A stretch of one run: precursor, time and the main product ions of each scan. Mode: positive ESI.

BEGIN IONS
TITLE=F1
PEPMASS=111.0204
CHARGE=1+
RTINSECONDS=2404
69.0707 5
78.9949 4
78.9996 3
88.0047 44
97.0099 100
106.0151 18
111.0208 6
END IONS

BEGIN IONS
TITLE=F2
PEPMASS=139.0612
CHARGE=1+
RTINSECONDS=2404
57.9357 29
69.0455 53
69.0707 2
98.9617 5
111.0669 8
112.0509 5
115.9643 31
116.9721 100
121.0396 3
121.0510 4
133.9745 3
139.0613 68
END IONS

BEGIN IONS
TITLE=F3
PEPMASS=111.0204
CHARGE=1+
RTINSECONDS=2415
69.0706 2
78.9949 4
78.9996 2
88.0047 46
97.0099 100
106.0151 21
111.0207 6
END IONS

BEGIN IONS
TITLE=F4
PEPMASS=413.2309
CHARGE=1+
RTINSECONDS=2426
188.9814 12
242.0934 25
270.1794 7
301.1085 27
339.9402 6
351.3176 6
413.2303 100
END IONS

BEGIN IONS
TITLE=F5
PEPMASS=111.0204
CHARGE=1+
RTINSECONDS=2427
69.0707 3
78.9949 4
78.9997 2
88.0047 49
97.0098 100
106.0150 19
111.0207 5
END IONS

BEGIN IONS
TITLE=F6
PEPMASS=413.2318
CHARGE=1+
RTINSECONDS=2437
69.0706 3
86.0580 2
91.0260 3
92.0141 3
188.9828 8
195.0288 10
233.0806 44
238.0269 3
242.0952 23
287.1262 3
289.1430 22
301.1070 20
329.1718 5
413.2311 100
END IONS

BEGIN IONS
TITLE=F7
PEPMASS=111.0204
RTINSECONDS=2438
78.9950 2
78.9997 2
88.0048 53
97.0099 100
106.0151 19
111.0208 3
END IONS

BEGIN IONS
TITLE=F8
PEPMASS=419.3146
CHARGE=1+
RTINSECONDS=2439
57.0708 63
71.0863 83
82.8803 5
85.1016 39
92.0122 10
103.8773 6
147.9573 8
149.0232 100
155.8244 6
288.8025 6
339.1462 8
END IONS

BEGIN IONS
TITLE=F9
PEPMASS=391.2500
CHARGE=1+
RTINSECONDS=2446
57.0708 28
71.0863 31
85.0655 4
85.1018 3
88.9697 12
92.0136 2
130.9796 14
148.9902 100
149.0231 92
167.0007 62
167.0330 11
279.1249 3
316.1008 3
END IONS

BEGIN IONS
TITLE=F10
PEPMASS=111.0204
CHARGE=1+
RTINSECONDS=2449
69.0705 2
78.9949 4
88.0047 51
97.0099 100
106.0150 19
111.0206 6
END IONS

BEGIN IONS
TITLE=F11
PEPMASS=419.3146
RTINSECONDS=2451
51.0449 6
57.0707 46
71.0863 93
85.1018 52
92.0126 8
149.0230 100
160.1208 7
183.0882 6
204.2295 8
257.8976 9
END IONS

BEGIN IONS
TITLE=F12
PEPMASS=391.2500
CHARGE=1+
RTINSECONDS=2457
57.0708 27
71.0863 25
85.0652 6
85.1017 4
88.9697 8
130.9798 11
148.9902 78
149.0231 100
167.0006 57
167.0333 11
245.9928 2
279.1257 4
END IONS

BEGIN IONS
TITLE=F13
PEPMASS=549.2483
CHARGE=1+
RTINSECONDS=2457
61.0275 5
71.9036 2
78.0875 2
81.9252 3
90.9123 2
136.8552 3
200.9804 3
290.1064 3
359.0200 3
397.7777 3
420.2308 7
421.2392 11
433.2013 14
447.2167 5
461.1950 3
493.2588 8
521.2543 31
549.2484 100
END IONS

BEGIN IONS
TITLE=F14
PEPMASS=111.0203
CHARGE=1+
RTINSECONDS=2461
69.0705 2
78.9949 4
78.9996 3
88.0047 47
97.0099 100
106.0150 19
111.0206 8
END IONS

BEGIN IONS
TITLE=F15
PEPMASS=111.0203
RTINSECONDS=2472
69.0706 3
78.9949 5
78.9996 2
88.0048 45
97.0099 100
106.0150 20
111.0206 6
END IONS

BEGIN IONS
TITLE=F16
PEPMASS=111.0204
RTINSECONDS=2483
69.0706 2
78.9949 5
88.0047 48
97.0099 100
106.0151 19
111.0206 7
END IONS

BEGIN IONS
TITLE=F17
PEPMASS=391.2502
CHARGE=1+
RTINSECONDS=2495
57.0707 23
63.0285 2
71.0863 21
85.0655 4
85.1017 4
88.9698 6
89.0603 3
92.8730 2
119.1244 2
124.0577 2
130.9797 6
148.9900 41
149.0231 100
167.0006 27
167.0340 8
338.0520 2
END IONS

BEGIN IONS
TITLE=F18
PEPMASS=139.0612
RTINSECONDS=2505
57.9357 24
69.0455 39
97.0653 2
98.9618 4
111.0667 4
112.0506 2
115.9642 25
116.9720 100
121.0286 19
121.0396 4
121.0508 2
133.9744 2
139.0614 45
END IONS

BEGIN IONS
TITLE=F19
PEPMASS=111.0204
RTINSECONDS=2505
69.0705 3
78.9949 3
78.9996 2
88.0047 46
97.0099 100
106.0151 19
111.0209 5
END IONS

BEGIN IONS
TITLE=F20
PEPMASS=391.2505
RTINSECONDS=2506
53.0032 3
57.0707 27
65.0395 2
71.0863 21
85.0654 2
85.1019 3
88.9699 4
89.0602 5
92.0118 3
130.9800 4
142.8591 2
148.9904 36
149.0232 100
167.0006 27
167.0338 9
352.2187 2
END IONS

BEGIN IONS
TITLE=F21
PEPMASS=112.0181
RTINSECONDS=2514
88.0045 2
88.9529 2
89.0024 42
97.0099 7
98.0076 100
106.0148 2
107.0128 22
END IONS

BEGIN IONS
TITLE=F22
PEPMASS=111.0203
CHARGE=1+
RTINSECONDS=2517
69.0706 4
78.9949 5
88.0047 49
97.0099 100
106.0151 20
111.0207 6
END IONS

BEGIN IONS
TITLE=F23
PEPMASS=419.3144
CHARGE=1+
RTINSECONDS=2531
50.8967 2
53.0032 3
57.0707 58
59.9409 2
71.0863 100
85.1018 67
99.1170 3
113.0962 13
126.9611 3
127.1486 4
149.0231 88
211.0151 3
222.2417 3
293.1722 3
419.3117 5
END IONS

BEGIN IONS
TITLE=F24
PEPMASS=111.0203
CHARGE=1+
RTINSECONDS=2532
55.0551 4
69.0706 10
78.9949 5
78.9998 3
88.0047 44
97.0099 100
106.0150 18
111.0207 7
END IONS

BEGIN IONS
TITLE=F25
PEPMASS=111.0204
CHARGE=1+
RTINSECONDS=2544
69.0705 3
78.9949 4
78.9995 2
88.0047 45
97.0099 100
106.0151 17
111.0207 6
END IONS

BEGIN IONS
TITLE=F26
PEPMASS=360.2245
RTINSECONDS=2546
58.0660 34
91.0547 100
128.1683 5
142.1269 6
196.1051 4
196.9748 9
214.9855 8
219.9899 8
268.2989 40
342.2140 14
END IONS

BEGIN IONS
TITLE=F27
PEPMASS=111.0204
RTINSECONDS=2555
69.0706 4
78.9949 5
78.9997 3
88.0047 49
92.0102 2
97.0099 100
106.0151 18
111.0208 8
END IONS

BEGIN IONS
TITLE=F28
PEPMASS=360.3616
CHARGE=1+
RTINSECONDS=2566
58.0660 18
91.0547 56
196.9743 3
214.9843 3
219.9892 1
268.2991 25
360.3617 100
END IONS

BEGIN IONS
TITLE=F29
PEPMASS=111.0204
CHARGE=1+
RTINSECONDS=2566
78.9949 3
78.9997 3
88.0048 45
97.0099 100
106.0151 19
111.0209 6
END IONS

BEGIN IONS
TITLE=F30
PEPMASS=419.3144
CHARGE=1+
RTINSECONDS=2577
57.0707 56
71.0863 100
74.8988 4
85.1017 41
95.0858 10
113.0963 17
121.0286 4
127.1490 5
149.0231 89
253.9757 4
END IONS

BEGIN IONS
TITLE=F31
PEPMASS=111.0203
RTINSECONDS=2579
69.0706 2
78.9949 4
88.0047 53
97.0099 100
106.0151 19
111.0208 6
END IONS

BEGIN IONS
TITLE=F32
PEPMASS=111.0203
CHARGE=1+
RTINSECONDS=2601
78.9950 4
78.9995 2
88.0048 42
97.0099 100
106.0150 18
111.0208 7
END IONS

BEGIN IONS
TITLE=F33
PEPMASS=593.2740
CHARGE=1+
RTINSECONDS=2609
75.0945 4
86.0002 4
92.0131 5
270.0129 4
312.6949 4
404.8209 4
433.2383 4
447.2175 7
449.4239 5
460.2240 15
461.2285 8
466.9053 4
494.5625 4
505.2227 10
533.2515 24
593.2743 100
END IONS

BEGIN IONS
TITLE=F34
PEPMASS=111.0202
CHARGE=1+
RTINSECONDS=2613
78.9949 5
88.0047 47
97.0099 100
106.0151 21
111.0206 5
END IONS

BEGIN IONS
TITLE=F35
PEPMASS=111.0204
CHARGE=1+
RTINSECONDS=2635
69.0706 3
78.9949 6
78.9995 3
88.0047 44
97.0099 100
106.0151 19
111.0209 7
END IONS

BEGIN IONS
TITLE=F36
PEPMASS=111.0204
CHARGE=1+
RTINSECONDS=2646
78.9949 4
88.0048 49
97.0100 100
106.0152 18
111.0208 8
END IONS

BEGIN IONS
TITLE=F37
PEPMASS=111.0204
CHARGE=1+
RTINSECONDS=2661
78.9949 5
78.9996 3
88.0047 53
97.0098 100
106.0150 22
111.0206 9
END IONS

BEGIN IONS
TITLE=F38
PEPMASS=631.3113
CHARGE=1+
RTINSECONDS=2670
83.0109 13
92.0135 9
179.1044 16
194.1276 15
225.0918 36
240.1163 6
367.1911 9
372.4423 6
412.0295 6
631.3119 100
END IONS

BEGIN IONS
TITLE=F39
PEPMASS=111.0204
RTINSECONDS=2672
78.9949 3
78.9997 2
88.0048 44
97.0099 100
106.0150 18
111.0209 5
END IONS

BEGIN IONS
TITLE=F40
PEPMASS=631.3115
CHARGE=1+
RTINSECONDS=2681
61.0137 3
66.0089 3
68.9549 3
83.0110 15
138.0663 4
151.1091 4
165.0890 3
179.1041 7
194.1279 16
225.0917 35
240.1168 4
253.1893 3
284.1092 3
285.1141 9
322.3851 4
328.2955 3
336.0294 3
339.1622 4
367.1939 6
519.1932 4
631.3115 100
END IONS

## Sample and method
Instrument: Q Exactive
Material: sewage sludge
Method: iterative inclusion list acquisition
Dataset: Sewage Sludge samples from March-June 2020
